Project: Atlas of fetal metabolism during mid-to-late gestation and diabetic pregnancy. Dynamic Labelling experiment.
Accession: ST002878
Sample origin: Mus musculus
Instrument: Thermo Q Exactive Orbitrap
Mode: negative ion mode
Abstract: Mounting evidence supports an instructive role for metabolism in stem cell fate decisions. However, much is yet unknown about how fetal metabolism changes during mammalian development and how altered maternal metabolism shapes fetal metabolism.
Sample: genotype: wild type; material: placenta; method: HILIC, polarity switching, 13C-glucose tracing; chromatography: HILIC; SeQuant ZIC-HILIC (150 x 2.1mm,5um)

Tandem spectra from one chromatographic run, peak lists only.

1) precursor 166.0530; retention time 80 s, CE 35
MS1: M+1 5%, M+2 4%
79.9559 (34)
80.9638 (4)
166.0530 (100)

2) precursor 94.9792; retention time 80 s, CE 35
76.9686 (100)
94.9792 (88)

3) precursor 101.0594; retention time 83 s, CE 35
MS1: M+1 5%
56.9943 (3)
60.9916 (1)
101.0594 (100)

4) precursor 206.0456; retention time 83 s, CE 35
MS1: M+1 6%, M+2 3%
79.9559 (7)
166.0531 (100)

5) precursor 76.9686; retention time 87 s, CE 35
59.9658 (1)
76.9686 (100)

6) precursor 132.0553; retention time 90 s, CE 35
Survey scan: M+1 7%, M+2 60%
51.9257 (4)
92.0242 (6)
106.0395 (4)
112.9842 (5)
115.9193 (100)

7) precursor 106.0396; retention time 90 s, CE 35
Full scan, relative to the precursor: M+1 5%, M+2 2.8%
64.0179 (10)
65.0130 (10)
76.0338 (3)
92.0621 (4)
106.0396 (100)

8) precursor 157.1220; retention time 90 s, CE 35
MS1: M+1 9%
113.0593 (13)
130.0398 (4)
134.9710 (3)
157.1221 (100)

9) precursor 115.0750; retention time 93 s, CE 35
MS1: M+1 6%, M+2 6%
61.0821 (3)
71.0125 (23)
71.0488 (22)
82.9364 (3)
115.0749 (100)

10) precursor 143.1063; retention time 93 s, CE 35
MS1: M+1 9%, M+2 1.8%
67.9094 (2)
99.0437 (15)
100.9247 (5)
143.1063 (100)

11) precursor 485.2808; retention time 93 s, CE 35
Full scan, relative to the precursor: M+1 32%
53.9184 (1)
53.9214 (5)
469.2494 (1)
485.2809 (100)

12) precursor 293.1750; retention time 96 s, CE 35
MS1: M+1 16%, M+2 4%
79.9561 (3)
96.9588 (55)
100.0780 (2)
193.1583 (3)
213.1506 (2)
220.1459 (14)
221.1537 (31)
236.1046 (30)
242.7377 (2)
293.1784 (100)

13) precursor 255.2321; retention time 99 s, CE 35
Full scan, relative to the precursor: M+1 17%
255.1773 (1)
255.2321 (100)
255.2881 (1)

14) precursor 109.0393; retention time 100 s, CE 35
55.7027 (97)
55.7055 (94)
66.5062 (91)
86.2270 (100)

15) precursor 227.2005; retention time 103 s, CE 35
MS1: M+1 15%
227.2008 (100)

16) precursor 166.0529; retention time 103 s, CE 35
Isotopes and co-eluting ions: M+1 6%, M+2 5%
79.9559 (36)
80.9637 (3)
166.0531 (100)

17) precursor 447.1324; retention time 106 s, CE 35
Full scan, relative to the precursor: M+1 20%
72.9283 (1)
78.9576 (4)
148.9992 (3)
179.0103 (1)
214.9566 (1)
332.0182 (1)
352.7741 (1)
366.2263 (1)
417.1202 (1)
447.1329 (100)

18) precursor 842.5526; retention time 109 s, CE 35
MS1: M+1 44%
78.9576 (13)
124.9993 (18)
152.9942 (9)
165.0905 (6)
181.0256 (4)
255.2050 (4)
255.2322 (100)
259.2425 (4)
279.2318 (7)
303.2317 (45)

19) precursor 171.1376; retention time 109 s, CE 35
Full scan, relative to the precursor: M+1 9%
96.9587 (26)
127.0749 (4)
127.1120 (1)
143.1264 (1)
171.1377 (100)

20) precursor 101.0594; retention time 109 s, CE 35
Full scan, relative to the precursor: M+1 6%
50.7717 (82)
59.9452 (91)
62.7824 (92)
71.3777 (87)
71.5043 (100)

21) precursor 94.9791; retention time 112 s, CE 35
76.9686 (100)
94.9792 (78)

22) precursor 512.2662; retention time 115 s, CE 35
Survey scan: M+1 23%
58.9042 (72)
110.8752 (76)
217.7726 (76)
230.1256 (69)
255.2315 (96)
323.2282 (80)
382.4724 (88)
398.0006 (100)
461.2059 (83)
489.1745 (86)

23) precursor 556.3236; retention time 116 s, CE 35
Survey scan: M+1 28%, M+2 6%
78.9576 (34)
96.9681 (6)
111.9554 (5)
124.9995 (25)
152.9944 (60)
163.0152 (5)
180.0181 (11)
255.2322 (100)
409.2345 (7)
464.2764 (4)

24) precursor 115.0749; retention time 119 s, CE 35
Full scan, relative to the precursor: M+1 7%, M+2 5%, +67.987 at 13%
71.0124 (17)
71.0487 (13)
97.0281 (6)
108.0104 (4)
115.0751 (100)

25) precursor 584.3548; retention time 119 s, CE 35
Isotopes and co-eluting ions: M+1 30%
78.9576 (35)
96.9682 (6)
111.9551 (6)
124.9995 (27)
152.9944 (64)
163.0152 (5)
179.0108 (4)
180.0178 (8)
283.2634 (100)
437.2661 (6)

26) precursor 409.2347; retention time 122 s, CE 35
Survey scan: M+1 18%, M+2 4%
78.9576 (30)
152.9944 (100)
171.0053 (3)
255.2321 (3)

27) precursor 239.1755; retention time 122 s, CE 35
58.0284 (15)
59.0124 (12)
78.9576 (14)
79.9561 (10)
91.0490 (100)
96.9587 (49)
126.0910 (86)
151.1111 (12)
161.0702 (12)
223.0273 (39)

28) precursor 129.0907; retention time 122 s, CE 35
58.9925 (68)
68.9943 (61)
85.0281 (26)
85.0645 (13)
101.0593 (23)
129.0906 (100)

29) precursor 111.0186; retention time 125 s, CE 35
67.0176 (25)
69.0324 (15)
83.0486 (25)
100.9595 (14)
111.0185 (100)

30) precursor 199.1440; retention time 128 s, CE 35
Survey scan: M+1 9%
181.1333 (100)

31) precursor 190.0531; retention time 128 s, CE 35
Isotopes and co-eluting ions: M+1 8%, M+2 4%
84.0442 (28)
98.0597 (26)
100.0387 (4)
112.0387 (10)
142.0494 (70)
144.0438 (9)
148.0423 (100)
190.0532 (28)

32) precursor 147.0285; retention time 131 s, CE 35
72.9919 (49)
85.0284 (47)
87.0074 (82)
105.0443 (39)
109.1193 (32)
121.0724 (40)
147.0278 (100)

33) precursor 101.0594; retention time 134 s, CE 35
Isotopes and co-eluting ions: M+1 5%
51.0977 (60)
57.0331 (100)
78.0897 (65)
85.2240 (70)

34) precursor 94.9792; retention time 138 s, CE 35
76.9686 (100)
94.9792 (74)

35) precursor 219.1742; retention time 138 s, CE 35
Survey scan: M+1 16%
217.1906 (1)
219.1744 (100)

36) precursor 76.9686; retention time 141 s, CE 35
59.9658 (1)
76.9686 (100)

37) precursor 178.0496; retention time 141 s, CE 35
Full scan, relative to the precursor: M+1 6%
54.0304 (5)
79.9559 (17)
80.9637 (24)
134.0246 (5)
134.0598 (100)
160.8224 (4)
172.9957 (4)
178.0506 (68)

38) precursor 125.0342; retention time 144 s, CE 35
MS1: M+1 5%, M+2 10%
52.9649 (2)
57.0032 (3)
66.0398 (3)
69.0331 (3)
85.1025 (3)
97.0279 (5)
125.0342 (100)

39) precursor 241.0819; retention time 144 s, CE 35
137.8177 (48)
159.0969 (59)
163.0988 (49)
197.1279 (100)
198.0659 (59)

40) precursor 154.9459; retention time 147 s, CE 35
62.0201 (1)
67.0174 (2)
80.9642 (2)
154.9461 (100)

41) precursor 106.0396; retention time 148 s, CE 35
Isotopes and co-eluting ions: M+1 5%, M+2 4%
64.0179 (6)
65.0131 (13)
106.0397 (100)

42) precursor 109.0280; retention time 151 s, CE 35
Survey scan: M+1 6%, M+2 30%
54.7292 (24)
59.5163 (28)
62.2786 (24)
63.3018 (26)
67.0176 (100)
78.3734 (26)
83.6666 (31)
96.5189 (28)
104.4770 (30)
106.0653 (30)

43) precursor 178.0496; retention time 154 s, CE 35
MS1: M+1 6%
85.0283 (54)
87.0072 (74)
87.0273 (56)
99.0070 (61)
135.0632 (100)
161.0440 (61)

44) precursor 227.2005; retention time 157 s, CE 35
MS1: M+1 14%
73.0280 (2)
118.9223 (2)
169.0970 (2)
181.8172 (1)
183.1123 (4)
223.8879 (2)
227.2009 (100)

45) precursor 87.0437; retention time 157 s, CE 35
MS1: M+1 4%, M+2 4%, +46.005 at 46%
55.1255 (3)
57.4868 (3)
65.7196 (3)
67.2002 (3)
73.6053 (3)
87.0437 (100)

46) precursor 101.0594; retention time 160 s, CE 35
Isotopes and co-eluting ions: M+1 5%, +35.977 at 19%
57.0332 (100)
58.9961 (50)
63.3247 (54)
77.5281 (63)
80.5756 (63)
98.7547 (72)

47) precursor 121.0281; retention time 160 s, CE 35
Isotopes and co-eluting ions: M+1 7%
79.9560 (2)
93.0330 (9)
108.0204 (3)
113.0607 (1)
121.0282 (100)

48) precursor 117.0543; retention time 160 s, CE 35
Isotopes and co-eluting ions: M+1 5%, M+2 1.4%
56.9142 (2)
59.0125 (37)
60.9916 (3)
71.0488 (42)
73.0281 (21)
99.9244 (13)
105.9108 (3)
117.0544 (100)

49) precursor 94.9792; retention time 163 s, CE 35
76.9686 (100)
94.9792 (74)

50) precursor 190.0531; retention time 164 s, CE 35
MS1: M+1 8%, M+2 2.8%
72.9932 (7)
84.0440 (29)
98.0598 (23)
112.0391 (10)
142.0493 (71)
144.0438 (8)
146.0596 (15)
148.0424 (100)
154.1099 (7)
190.0530 (26)

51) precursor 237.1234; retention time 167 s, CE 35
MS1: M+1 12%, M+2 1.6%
50.9870 (1)
79.9557 (2)
80.9638 (3)
193.1332 (16)
200.8016 (1)
206.2481 (1)
237.1237 (100)

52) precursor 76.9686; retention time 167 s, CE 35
75.9608 (7)
76.9686 (100)

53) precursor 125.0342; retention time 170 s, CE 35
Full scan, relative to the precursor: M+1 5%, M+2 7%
79.9561 (5)
96.9587 (100)
125.0342 (65)

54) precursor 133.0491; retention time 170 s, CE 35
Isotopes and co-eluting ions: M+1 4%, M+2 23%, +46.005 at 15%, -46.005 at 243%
72.9917 (66)
75.0074 (17)
91.0287 (6)
93.0287 (5)
93.0995 (5)
104.8702 (5)
106.0392 (6)
114.9223 (6)
115.9193 (93)
133.0494 (100)

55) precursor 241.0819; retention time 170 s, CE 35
65.9942 (90)
143.9093 (100)
225.0232 (92)

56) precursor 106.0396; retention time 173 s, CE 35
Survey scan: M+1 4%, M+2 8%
50.0792 (2)
64.0177 (8)
65.0132 (17)
106.0396 (100)

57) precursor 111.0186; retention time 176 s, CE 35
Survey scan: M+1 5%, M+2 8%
67.9997 (2)
75.9169 (2)
83.0126 (3)
83.0489 (4)
103.8756 (2)
111.0185 (100)

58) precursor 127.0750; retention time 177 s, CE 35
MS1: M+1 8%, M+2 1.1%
57.0332 (6)
58.9925 (100)
68.9943 (88)
85.0281 (12)
85.0643 (7)
111.0436 (5)

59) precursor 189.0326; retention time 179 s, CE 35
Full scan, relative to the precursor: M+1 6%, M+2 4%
58.0678 (22)
85.0281 (40)
87.0073 (56)
111.0073 (100)
121.8594 (25)
129.8411 (27)
161.8784 (26)

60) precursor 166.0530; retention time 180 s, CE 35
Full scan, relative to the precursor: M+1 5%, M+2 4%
79.9559 (35)
80.9638 (3)
166.0530 (100)

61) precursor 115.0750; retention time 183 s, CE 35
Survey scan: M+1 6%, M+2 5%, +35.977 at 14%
52.9159 (4)
52.9271 (4)
71.0125 (29)
71.0489 (25)
73.0395 (6)
86.9013 (5)
96.0021 (5)
97.9301 (5)
115.0750 (100)

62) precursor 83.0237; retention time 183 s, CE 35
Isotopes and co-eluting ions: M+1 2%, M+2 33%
54.0402 (1)
56.9247 (1)
83.0237 (100)

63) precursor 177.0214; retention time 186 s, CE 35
51.6145 (85)
57.6475 (84)
146.9480 (83)
148.7474 (100)
150.5232 (99)

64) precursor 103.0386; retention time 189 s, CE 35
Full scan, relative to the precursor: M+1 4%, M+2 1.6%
57.0332 (35)
85.0280 (2)
101.0231 (2)
103.0386 (100)

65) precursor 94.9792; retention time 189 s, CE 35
76.9686 (100)
94.9792 (73)

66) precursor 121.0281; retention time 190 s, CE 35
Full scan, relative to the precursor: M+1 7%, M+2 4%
79.9558 (23)
93.0330 (23)
94.9914 (6)
121.0281 (100)

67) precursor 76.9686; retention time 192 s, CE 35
59.9659 (1)
76.9686 (100)

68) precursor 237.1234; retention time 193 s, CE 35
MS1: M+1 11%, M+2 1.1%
124.0060 (3)
193.1334 (15)
207.0162 (2)
237.1238 (100)

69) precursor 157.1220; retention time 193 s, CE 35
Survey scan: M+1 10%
113.0595 (12)
130.0399 (2)
134.9720 (3)
147.0304 (2)
157.1221 (100)

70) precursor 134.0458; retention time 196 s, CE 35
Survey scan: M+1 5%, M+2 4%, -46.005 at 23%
65.0131 (1)
80.9638 (5)
92.0240 (2)
103.0832 (1)
107.0348 (12)
116.9195 (2)
120.8506 (1)
134.0457 (100)

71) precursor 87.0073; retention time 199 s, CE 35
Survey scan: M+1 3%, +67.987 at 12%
59.0123 (17)
78.0019 (10)
87.0073 (100)

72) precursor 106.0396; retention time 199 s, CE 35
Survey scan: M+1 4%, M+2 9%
64.0179 (9)
65.0131 (12)
102.8810 (2)
106.0396 (100)

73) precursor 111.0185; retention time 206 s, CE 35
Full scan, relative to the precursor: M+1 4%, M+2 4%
68.9944 (100)
69.0332 (16)
69.6767 (8)
85.0281 (9)
87.2365 (8)
91.5873 (8)
92.3440 (8)

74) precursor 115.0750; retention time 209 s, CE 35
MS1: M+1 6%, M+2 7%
60.0150 (4)
71.0123 (25)
71.0487 (24)
115.0749 (100)

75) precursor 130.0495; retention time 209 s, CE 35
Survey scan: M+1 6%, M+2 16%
58.0285 (7)
88.0389 (100)
130.0495 (12)

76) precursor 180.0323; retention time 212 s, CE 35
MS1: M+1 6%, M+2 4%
51.6247 (17)
119.0485 (58)
124.3501 (18)
129.5292 (23)
135.0437 (76)
163.0390 (100)

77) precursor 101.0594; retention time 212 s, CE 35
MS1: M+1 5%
56.9944 (1)
60.9917 (1)
83.2101 (1)
96.1642 (1)
101.0593 (100)

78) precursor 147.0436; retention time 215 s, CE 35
83.9277 (56)
85.0277 (61)
86.9543 (58)
101.0594 (100)
140.1355 (58)
147.0426 (61)

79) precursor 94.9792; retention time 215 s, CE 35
76.9686 (100)
94.9792 (67)

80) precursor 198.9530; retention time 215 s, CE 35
78.9576 (8)
104.9519 (6)
124.9996 (12)
128.9954 (9)
178.9392 (6)
180.9425 (24)
181.1337 (9)
198.9532 (100)

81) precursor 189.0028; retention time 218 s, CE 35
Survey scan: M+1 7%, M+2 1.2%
59.0125 (39)
71.0124 (29)
72.9916 (9)
74.0233 (16)
89.0229 (100)
99.0549 (8)
111.0549 (6)
117.0180 (12)
143.0447 (27)
155.0449 (26)

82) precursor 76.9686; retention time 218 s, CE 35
59.9660 (1)
76.9686 (100)

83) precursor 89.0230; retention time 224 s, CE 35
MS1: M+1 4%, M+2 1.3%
71.0123 (3)
87.0072 (2)
89.0230 (100)

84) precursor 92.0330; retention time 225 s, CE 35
65.0132 (1)
74.0223 (2)
75.9889 (2)
90.0173 (2)
92.0330 (100)

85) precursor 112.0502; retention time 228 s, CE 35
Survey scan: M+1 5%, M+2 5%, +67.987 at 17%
50.8945 (1)
53.0049 (1)
112.0502 (100)

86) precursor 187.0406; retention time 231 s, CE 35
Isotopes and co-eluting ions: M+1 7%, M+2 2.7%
71.0124 (3)
115.0193 (47)
187.0406 (100)

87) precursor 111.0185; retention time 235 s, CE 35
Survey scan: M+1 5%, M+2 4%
51.9011 (1)
58.0821 (1)
69.9487 (1)
83.0124 (2)
111.0185 (100)

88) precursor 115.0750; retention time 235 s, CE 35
59.0124 (6)
71.0123 (30)
71.0487 (22)
115.0750 (100)

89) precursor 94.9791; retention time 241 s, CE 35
76.9686 (100)
94.9792 (64)

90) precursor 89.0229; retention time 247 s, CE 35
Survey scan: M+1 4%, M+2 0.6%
65.0778 (1)
71.0123 (2)
84.9554 (1)
87.0074 (2)
89.0229 (100)

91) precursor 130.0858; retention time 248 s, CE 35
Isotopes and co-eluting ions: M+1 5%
58.0285 (3)
65.0132 (1)
88.0389 (4)
130.0859 (100)

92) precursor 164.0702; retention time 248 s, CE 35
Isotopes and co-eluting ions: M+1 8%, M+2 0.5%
72.0077 (35)
147.0437 (100)
164.0705 (60)

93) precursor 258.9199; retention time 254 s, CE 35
115.0191 (14)
214.9127 (80)
240.9096 (49)
258.9200 (100)

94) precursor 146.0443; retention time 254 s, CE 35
58.0285 (10)
59.0124 (11)
74.0233 (26)
84.0441 (13)
87.9555 (6)
91.8964 (7)
102.0545 (75)
131.0355 (9)
144.0437 (17)
146.0443 (100)

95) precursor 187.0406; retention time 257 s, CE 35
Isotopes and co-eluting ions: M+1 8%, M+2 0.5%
71.0124 (3)
115.0193 (49)
187.0406 (100)

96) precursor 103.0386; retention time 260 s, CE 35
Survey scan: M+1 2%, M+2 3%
73.0281 (100)
103.0386 (19)

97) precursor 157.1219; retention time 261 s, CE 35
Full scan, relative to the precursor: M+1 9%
65.0128 (3)
91.9359 (2)
113.0593 (18)
130.0396 (5)
134.0220 (20)
157.1221 (100)

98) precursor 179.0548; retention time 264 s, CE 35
61.9870 (100)
87.0072 (33)
101.9742 (22)
123.8977 (23)
161.0435 (45)
179.0553 (58)

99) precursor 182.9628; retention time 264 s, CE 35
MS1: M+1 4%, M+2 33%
68.9937 (9)
82.0738 (8)
101.0228 (10)
112.9597 (100)
133.1203 (8)
175.1798 (9)

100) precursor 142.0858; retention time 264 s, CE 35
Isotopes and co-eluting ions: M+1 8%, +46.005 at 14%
50.9465 (1)
83.8878 (1)
97.0282 (4)
99.9243 (2)
120.9690 (2)
142.0859 (100)

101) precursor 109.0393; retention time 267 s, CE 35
70.1359 (33)
72.6351 (37)
73.2725 (30)
77.6819 (34)
82.3206 (29)
83.0124 (100)
83.1382 (29)

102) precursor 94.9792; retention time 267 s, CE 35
76.9686 (100)
94.9792 (64)

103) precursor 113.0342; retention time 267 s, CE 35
68.9944 (100)
69.0330 (13)
72.9916 (12)
85.0281 (33)
101.0278 (9)
110.8909 (9)
113.0342 (27)

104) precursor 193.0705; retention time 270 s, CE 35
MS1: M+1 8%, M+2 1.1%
59.0124 (37)
71.0123 (47)
72.9917 (12)
73.0281 (27)
83.0123 (24)
85.0280 (45)
99.0074 (11)
101.0230 (100)
113.0230 (25)
193.0701 (10)

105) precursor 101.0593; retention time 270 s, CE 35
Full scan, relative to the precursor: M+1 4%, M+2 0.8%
60.9917 (2)
71.0126 (2)
101.0594 (100)

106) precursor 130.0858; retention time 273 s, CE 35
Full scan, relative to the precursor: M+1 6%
130.0859 (100)

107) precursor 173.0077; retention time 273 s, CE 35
68.9969 (10)
71.0124 (9)
83.0125 (16)
87.0074 (6)
87.0548 (16)
111.0074 (24)
129.0183 (14)
129.0907 (19)
129.1018 (12)
154.9461 (100)

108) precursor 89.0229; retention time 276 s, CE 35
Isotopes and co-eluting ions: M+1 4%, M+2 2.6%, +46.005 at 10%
70.9266 (1)
71.0124 (3)
87.0074 (2)
89.0229 (100)

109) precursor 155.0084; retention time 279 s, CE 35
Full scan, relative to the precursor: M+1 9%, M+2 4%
111.0186 (100)

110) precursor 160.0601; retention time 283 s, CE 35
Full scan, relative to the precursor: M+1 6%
60.9917 (16)
74.0233 (4)
128.0339 (100)

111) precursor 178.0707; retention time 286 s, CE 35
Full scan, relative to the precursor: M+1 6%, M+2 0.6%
60.9917 (100)
79.9560 (8)
116.0704 (6)

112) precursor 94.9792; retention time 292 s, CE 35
76.9686 (100)
94.9792 (60)

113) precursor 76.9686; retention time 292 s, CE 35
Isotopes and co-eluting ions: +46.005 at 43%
75.9608 (7)
76.9686 (100)

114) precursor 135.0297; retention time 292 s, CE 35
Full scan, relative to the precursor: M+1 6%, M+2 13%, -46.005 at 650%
75.0073 (4)
92.0240 (44)
94.9792 (3)
107.0483 (2)
108.0196 (2)
126.0290 (2)
135.0298 (100)

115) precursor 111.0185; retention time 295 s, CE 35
83.0124 (37)
83.0489 (10)
111.0185 (100)

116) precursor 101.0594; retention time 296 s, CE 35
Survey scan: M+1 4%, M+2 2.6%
58.1745 (14)
59.0124 (100)
59.4088 (16)
68.5696 (16)
69.7855 (17)
73.0280 (51)
93.5257 (17)

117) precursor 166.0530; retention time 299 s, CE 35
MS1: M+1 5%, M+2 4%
79.9559 (36)
80.9638 (3)
166.0530 (100)

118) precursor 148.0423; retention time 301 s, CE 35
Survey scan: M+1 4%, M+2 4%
59.0528 (10)
71.0124 (33)
75.0073 (15)
79.9558 (16)
87.0072 (13)
89.0231 (100)
103.0387 (20)
111.9249 (10)
